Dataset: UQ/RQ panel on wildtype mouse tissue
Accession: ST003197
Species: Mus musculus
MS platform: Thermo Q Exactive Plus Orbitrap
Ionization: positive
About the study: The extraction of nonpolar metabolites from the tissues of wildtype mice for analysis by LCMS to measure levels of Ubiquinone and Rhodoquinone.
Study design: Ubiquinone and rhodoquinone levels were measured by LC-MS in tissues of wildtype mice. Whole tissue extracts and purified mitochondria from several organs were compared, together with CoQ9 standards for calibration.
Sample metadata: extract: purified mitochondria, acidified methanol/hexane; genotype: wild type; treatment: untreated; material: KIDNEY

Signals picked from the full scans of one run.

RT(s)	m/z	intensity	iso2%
273	915.726	5.6e4	-
273	931.704	5.5e4	64
273	945.733	5.4e4	-
273	916.694	5.2e4	-
273	965.706	4.5e4	-
273	959.881	1.0e5	-
273	857.653	9.2e4	-
273	877.797	6.0e4	-
273	637.566	4.8e4	-
273	829.559	3.8e4	-
274	962.780	1.3e5	-
274	844.651	1.1e5	-
274	858.669	8.8e4	-
274	904.826	7.1e4	-
274	870.716	6.9e4	-
274	878.807	6.5e4	-
274	842.680	5.7e4	-
274	682.623	5.5e4	-
274	911.775	5.3e4	-
274	713.586	5.2e4	-
274	893.732	5.1e4	-
274	894.749	5.1e4	-
274	616.465	4.1e4	-
275	752.663	7.5e4	-
275	611.628	7.1e4	-
275	750.664	6.6e4	-
275	708.635	5.9e4	-
275	726.581	5.8e4	-
275	740.630	5.4e4	-
275	681.619	4.8e4	-
275	724.654	4.7e4	-
275	647.585	3.4e4	-
275	623.579	3.3e4	-
275	918.735	5.9e4	-
275	910.773	5.5e4	-
275	751.533	3.5e4	-
275	751.658	3.4e4	-
276	738.647	6.0e4	-
276	876.637	4.6e4	-
276	621.417	1.1e5	-
276	680.613	9.3e4	-
276	706.636	8.9e4	-
276	723.496	7.4e4	-
276	622.411	5.5e4	-
276	766.681	4.8e4	-
276	648.582	4.6e4	-
276	753.523	4.4e4	-
276	732.642	3.7e4	-
277	764.662	8.0e4	-
277	600.578	7.3e4	-
277	866.743	6.5e4	-
277	766.516	5.9e4	-
277	640.587	5.7e4	-
277	622.581	5.0e4	-
277	869.713	4.9e4	-
277	736.650	4.8e4	-
277	921.796	4.3e4	-
277	798.667	4.1e4	-
277	765.678	3.9e4	-
277	824.709	3.8e4	-
277	695.557	3.8e4	-
277	684.206	3.2e4	-
278	956.865	1.1e5	-
278	667.585	1.0e5	-
278	653.549	9.1e4	-
278	636.588	7.8e4	-
278	624.602	7.6e4	-
278	663.588	6.1e4	-
278	822.710	5.7e4	-
278	702.524	4.4e4	-
278	902.679	3.8e4	-
278	758.223	3.7e4	59
278	662.597	1.2e5	-
278	960.768	9.0e4	-
278	608.583	7.1e4	-
278	722.651	6.5e4	-
278	774.445	5.1e4	-
278	755.625	3.6e4	-
278	909.740	3.3e4	-
279	839.656	4.1e4	-
279	829.680	3.7e4	-
279	720.640	6.8e4	-
279	668.617	5.0e4	-
279	818.472	4.1e4	-
280	933.862	6.1e4	-
280	958.847	6.0e4	-
280	859.681	5.6e4	-
280	903.669	4.8e4	-
280	950.791	4.7e4	-
280	694.629	3.7e4	-
281	795.597	1.1e5	-
281	778.553	1.1e5	-
281	642.515	9.8e4	-
281	899.745	6.9e4	-
281	936.747	5.7e4	-
281	730.569	5.5e4	-
281	661.497	3.9e4	-
281	615.585	1.3e5	-
281	916.750	1.1e5	-
281	742.622	9.8e4	-
281	778.681	9.3e4	-
281	874.739	8.7e4	-
281	817.581	7.8e4	-
281	656.536	7.8e4	-
281	815.679	7.5e4	-
281	863.620	7.3e4	42
281	912.734	5.5e4	-
281	707.497	5.5e4	-
281	600.471	5.3e4	-
281	915.722	4.1e4	-
281	945.743	3.8e4	-
281	923.758	3.6e4	-
282	791.547	1.2e5	-
282	632.621	1.0e5	-
282	862.622	8.1e4	-
282	805.568	7.4e4	-
282	972.755	6.9e4	-
282	860.663	5.5e4	-
282	698.588	3.3e4	-
283	872.715	1.2e5	-
283	934.733	1.2e5	-
283	861.629	1.1e5	-
283	920.719	1.0e5	-
283	676.610	9.7e4	-
283	828.544	8.2e4	-
283	634.453	8.1e4	-
283	798.512	6.0e4	-
283	689.504	5.8e4	-
283	840.555	5.3e4	-
283	766.537	1.2e5	-
283	753.543	1.1e5	-
283	748.540	6.4e4	-
283	780.554	5.7e4	-
284	664.020	9.6e4	-
284	633.414	7.2e4	-
284	977.763	6.6e4	-
284	649.435	6.5e4	-
284	702.620	6.0e4	-
284	648.422	1.1e5	-
284	798.370	1.0e5	-
284	766.375	8.0e4	-
284	778.566	7.3e4	-
284	662.953	6.6e4	-
284	664.822	6.2e4	-
285	681.676	1.1e5	-
285	796.373	1.0e5	-
285	811.347	5.8e4	-
285	926.757	5.1e4	-
285	635.454	3.5e4	-
285	609.496	3.4e4	-
285	730.422	1.2e5	-
285	817.453	1.1e5	-
285	642.371	1.1e5	-
285	706.499	9.3e4	-
285	708.767	8.2e4	-
285	681.287	7.4e4	-
285	841.520	7.3e4	-
285	974.750	6.6e4	-
285	672.522	6.0e4	-
285	694.495	5.9e4	-
285	604.601	5.7e4	-
285	767.524	5.4e4	-
285	759.574	4.9e4	-
286	753.530	1.1e5	-
286	935.727	6.9e4	-
286	847.590	5.3e4	-
286	616.462	5.0e4	-
286	854.577	4.4e4	-
286	716.540	4.2e4	-
286	818.468	4.2e4	-
286	972.744	4.1e4	-
286	880.606	3.9e4	-
287	789.646	7.1e4	-
287	894.735	5.7e4	-
287	747.569	4.1e4	-
287	887.688	3.7e4	-
287	944.725	3.6e4	-
287	633.576	8.4e4	-
287	600.558	7.6e4	-
287	760.214	5.9e4	-
287	937.797	5.5e4	-
287	799.669	4.4e4	-
287	952.777	4.3e4	-
287	931.704	3.9e4	-
287	723.661	3.3e4	-
288	650.618	7.1e4	-
288	694.634	4.9e4	-
288	614.493	4.3e4	-
288	750.668	4.0e4	-
288	725.501	3.4e4	-
288	658.604	9.5e4	-
288	882.718	4.4e4	-
288	784.677	4.3e4	-
288	778.551	4.2e4	-
289	728.568	7.7e4	75
289	646.388	6.8e4	-
289	692.665	6.7e4	-
289	688.623	6.5e4	-
289	722.659	6.4e4	-
289	628.387	5.9e4	-
289	741.492	5.7e4	-
289	646.839	5.6e4	-
289	815.676	5.4e4	-
289	625.479	4.9e4	-
289	628.820	4.6e4	-
289	796.535	4.4e4	-
289	753.511	4.3e4	-
289	746.577	4.2e4	-
289	689.515	4.0e4	-
289	754.621	3.6e4	-
290	748.674	9.7e4	-
290	638.601	7.2e4	-
290	985.739	4.0e4	-
290	927.757	4.0e4	-
290	616.574	9.7e4	-
290	900.751	7.3e4	-
290	814.659	6.9e4	-
290	850.751	4.9e4	-
290	851.589	4.9e4	-
290	915.719	3.5e4	-
291	678.480	1.0e5	-
291	677.468	9.3e4	-
291	694.497	6.8e4	-
291	605.613	6.4e4	-
291	702.535	5.5e4	-
291	941.726	5.2e4	-
291	806.706	5.1e4	-
291	920.687	5.0e4	-
291	678.579	4.8e4	-
291	863.617	4.5e4	-
291	687.388	4.1e4	-
291	747.577	3.9e4	-
291	714.490	3.8e4	-
291	796.671	3.7e4	-
291	930.747	3.6e4	-
291	899.753	3.6e4	-
291	712.485	3.6e4	-
291	870.726	3.6e4	-
291	665.625	3.5e4	-
291	818.455	3.4e4	-
291	963.715	3.3e4	-
291	938.790	3.2e4	-
292	698.597	5.8e4	-
292	857.703	4.8e4	-
292	664.615	4.7e4	-
292	750.640	4.0e4	-
292	964.697	3.7e4	-
292	682.619	3.4e4	-
292	672.627	7.3e4	-
292	896.737	4.1e4	-
292	724.620	4.0e4	-
293	627.486	9.2e4	-
293	628.499	8.5e4	-
293	614.574	7.0e4	-
293	777.568	3.9e4	-
293	738.633	7.2e4	53
293	906.839	5.1e4	-
293	847.632	4.2e4	-
294	744.565	7.0e4	-
294	743.586	5.4e4	-
294	730.658	4.9e4	-
294	664.648	4.7e4	-
294	659.486	4.7e4	-
294	975.763	4.0e4	-
294	922.750	3.9e4	-
295	704.640	9.8e4	-
295	842.678	8.9e4	-
295	838.558	4.8e4	-
295	753.521	4.5e4	-
295	887.695	4.0e4	-
295	684.664	3.9e4	-
295	898.759	3.9e4	-
295	774.560	3.5e4	-
295	828.534	5.7e4	-
295	706.653	3.5e4	-
296	642.618	8.1e4	-
296	712.613	6.2e4	-
296	919.702	5.0e4	-
296	858.695	4.8e4	-
296	870.688	4.7e4	-
296	847.624	4.4e4	-
296	633.622	4.2e4	-
296	882.729	4.0e4	-
296	860.684	1.2e5	-
296	717.552	4.3e4	-
296	605.522	3.7e4	-
296	679.479	3.4e4	-
297	653.639	4.2e4	-
297	889.681	3.3e4	-
297	804.711	3.2e4	-
298	796.541	3.9e4	-
298	962.787	3.6e4	-
298	654.647	1.2e5	-
298	639.666	7.4e4	-
298	688.519	4.0e4	-
298	921.743	4.0e4	-
299	652.639	1.0e5	-
299	686.640	6.8e4	-
299	886.737	4.4e4	-
299	818.586	3.8e4	-
299	928.749	3.6e4	-
299	642.511	3.3e4	-
299	899.745	3.3e4	-
300	621.452	4.1e4	-
300	772.511	3.5e4	-
300	913.711	5.6e4	-
300	718.664	5.3e4	-
300	922.753	4.5e4	-
300	830.695	4.3e4	-
300	813.677	3.6e4	-
301	711.552	6.7e4	-
301	757.580	3.3e4	-
301	804.695	3.3e4	-
301	750.405	1.1e5	44
301	685.541	7.7e4	-
301	701.515	6.1e4	-
301	883.716	5.5e4	-
301	647.458	4.5e4	-
301	921.726	3.7e4	-
301	923.784	3.3e4	-
302	831.567	7.8e4	-
302	882.726	5.1e4	-
302	943.760	4.6e4	-
302	859.729	4.1e4	-
302	935.713	4.1e4	-
302	866.705	4.0e4	-
302	977.723	3.7e4	-
302	852.735	3.4e4	-
302	838.622	3.3e4	-
303	868.718	5.8e4	-
303	938.792	5.4e4	51
303	758.571	5.2e4	-
303	926.756	4.7e4	-
303	678.642	4.3e4	-
303	889.668	4.0e4	-
303	906.826	3.9e4	-
303	955.724	3.6e4	-
303	892.678	3.5e4	-
303	731.579	3.4e4	-
303	839.664	3.2e4	-
303	738.505	1.2e5	-
303	912.756	1.0e5	-
303	911.727	9.0e4	-
303	631.113	8.2e4	-
303	886.747	8.0e4	-
303	913.742	6.6e4	-
303	868.729	6.1e4	-
303	726.631	6.0e4	-
303	937.755	6.0e4	-
303	696.653	5.5e4	-
303	909.723	5.5e4	-
303	632.111	5.4e4	-
303	732.548	4.9e4	-
303	878.763	4.8e4	-
303	764.718	4.7e4	-
303	633.112	4.7e4	-
303	955.709	4.6e4	-
303	927.754	4.5e4	-
303	969.771	4.5e4	-
303	723.512	4.5e4	-
303	904.766	4.4e4	-
303	762.595	4.3e4	-
303	688.503	4.1e4	-
303	609.978	4.0e4	-
303	610.395	3.6e4	-
303	978.724	3.5e4	-
303	856.711	3.5e4	-
303	931.720	3.4e4	-
304	740.523	9.7e4	-
304	642.604	7.4e4	-
304	897.733	6.6e4	-
304	900.747	6.1e4	-
304	790.540	5.6e4	-
304	656.634	5.2e4	-
304	895.729	5.1e4	-
304	769.547	4.7e4	-
304	871.726	4.4e4	-
304	692.651	4.2e4	-
304	865.683	3.4e4	-
304	820.725	3.4e4	-
304	772.642	7.0e4	-
304	884.736	7.0e4	-
304	765.517	5.8e4	-
304	860.745	5.4e4	-
304	753.524	4.5e4	-
304	843.709	3.5e4	-
305	740.642	1.3e5	20
305	742.521	1.1e5	-
305	856.697	6.2e4	-
305	806.705	4.1e4	-
305	861.724	3.4e4	-
306	910.743	6.5e4	-
306	902.687	5.2e4	-
306	879.584	3.9e4	-
306	799.481	3.5e4	-
306	686.586	1.2e5	-
306	648.403	9.1e4	-
306	693.683	8.8e4	-
306	648.855	8.3e4	-
306	787.599	6.2e4	-
